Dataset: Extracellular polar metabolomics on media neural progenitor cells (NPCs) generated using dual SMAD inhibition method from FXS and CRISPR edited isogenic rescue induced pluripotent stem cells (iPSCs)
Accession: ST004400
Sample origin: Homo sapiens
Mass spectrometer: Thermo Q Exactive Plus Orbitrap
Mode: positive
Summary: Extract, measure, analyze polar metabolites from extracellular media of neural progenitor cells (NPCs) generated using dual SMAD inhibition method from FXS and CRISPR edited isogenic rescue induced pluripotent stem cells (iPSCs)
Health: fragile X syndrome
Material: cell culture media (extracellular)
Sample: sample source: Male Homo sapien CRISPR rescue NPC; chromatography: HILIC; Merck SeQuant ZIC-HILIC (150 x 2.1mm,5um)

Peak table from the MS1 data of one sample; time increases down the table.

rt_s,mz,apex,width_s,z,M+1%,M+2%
118,682.368,1.1e5,9,-,-,-
118,701.455,9.7e4,20,-,-,-
118,715.551,9.2e4,9,-,-,-
120,381.286,2.6e5,10,-,-,-
120,121.065,2.2e5,13,-,-,-
120,309.217,1.7e5,9,-,-,-
120,737.565,1.5e5,17,1,63,-
120,760.220,1.5e5,25,-,-,-
120,725.386,1.2e5,23,-,-,-
120,708.373,1.0e5,10,-,-,-
120,732.565,1.0e5,13,-,-,-
120,733.477,1.0e5,12,-,-,-
120,724.137,9.0e4,9,-,-,-
120,171.138,7.6e4,6,-,-,-
121,709.462,1.4e5,12,-,-,-
121,769.500,1.3e5,14,-,-,-
121,748.489,1.3e5,14,-,-,-
121,768.500,1.3e5,13,-,-,-
121,716.554,1.1e5,16,-,-,-
121,812.529,8.3e4,10,-,-,-
121,684.946,7.4e4,12,-,-,-
123,725.472,2.0e5,10,-,-,-
123,467.322,1.8e5,12,-,-,-
123,764.407,1.6e5,16,1,72,-
123,761.494,1.5e5,9,-,-,-
123,734.981,1.4e5,10,-,-,-
123,728.477,1.2e5,10,-,-,-
123,793.512,1.2e5,12,-,-,-
123,774.503,1.2e5,14,-,-,-
123,316.212,9.3e4,9,-,-,-
123,752.398,8.6e4,12,-,-,-
124,742.483,1.7e5,16,-,-,-
124,714.547,1.4e5,9,-,-,-
124,721.555,1.2e5,19,-,-,-
124,731.477,1.2e5,25,-,-,-
124,255.159,1.1e5,7,-,-,-
126,726.391,1.5e5,7,-,-,-
126,332.279,1.2e5,7,-,-,-
126,509.311,9.6e4,12,-,-,-
127,240.180,2.2e5,9,-,-,-
